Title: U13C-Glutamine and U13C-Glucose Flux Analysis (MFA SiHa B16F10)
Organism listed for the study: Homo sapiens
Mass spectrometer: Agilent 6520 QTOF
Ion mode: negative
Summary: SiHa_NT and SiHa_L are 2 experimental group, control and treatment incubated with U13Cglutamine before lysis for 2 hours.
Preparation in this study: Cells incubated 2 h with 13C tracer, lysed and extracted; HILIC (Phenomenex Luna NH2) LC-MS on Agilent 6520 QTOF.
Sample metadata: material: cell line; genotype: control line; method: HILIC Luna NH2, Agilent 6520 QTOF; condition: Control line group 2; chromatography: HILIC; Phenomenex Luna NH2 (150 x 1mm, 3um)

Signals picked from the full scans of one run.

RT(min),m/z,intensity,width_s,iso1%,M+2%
16.00,210.915,1.1e3,8,-,-
16.02,232.059,1.9e3,20,-,-
16.02,176.930,1.8e3,86,-,-
16.02,78.960,1.6e3,20,-,-
16.02,695.099,1.2e3,19,-,-
16.03,690.084,1.6e3,21,-,-
16.05,668.102,2.1e3,20,-,-
16.05,131.045,1.3e3,7,-,-
16.05,120.981,1.1e3,21,-,-
16.07,545.070,1.8e3,21,-,-
16.07,275.109,1.3e3,7,-,-
16.08,139.002,3.1e3,14,-,-
16.08,157.123,1.6e3,25,-,-
16.08,673.117,1.6e3,20,-,-
16.10,283.264,1.4e3,106,-,-
16.10,193.050,1.2e3,15,-,-
16.12,147.030,2.9e3,21,-,-
16.12,302.533,1.3e3,23,-,-
16.12,657.063,1.2e3,21,-,-
16.13,73.029,1.7e3,20,-,-
16.13,305.043,1.5e3,8,-,-
16.13,629.061,1.2e3,15,-,-
16.15,71.015,1.7e3,17,-,-
16.15,254.907,1.3e3,39,-,-
16.15,305.543,1.2e3,15,-,-
16.17,639.091,2.7e3,20,60,-
16.17,655.055,2.0e3,20,-,-
16.17,650.040,1.7e3,21,51,39
16.17,609.075,1.6e3,23,-,-
16.17,642.100,1.4e3,9,63,-
16.17,638.085,1.2e3,18,-,-
16.18,307.104,2.8e3,7,-,-
16.18,635.080,2.8e3,19,-,-
16.18,615.092,2.3e3,7,-,-
16.18,116.009,1.6e3,23,-,-
16.18,656.058,1.5e3,19,-,-
16.18,216.923,1.4e3,30,-,-
16.22,641.098,2.3e3,20,-,-
16.22,636.079,2.3e3,22,-,-
16.22,610.087,2.2e3,24,-,-
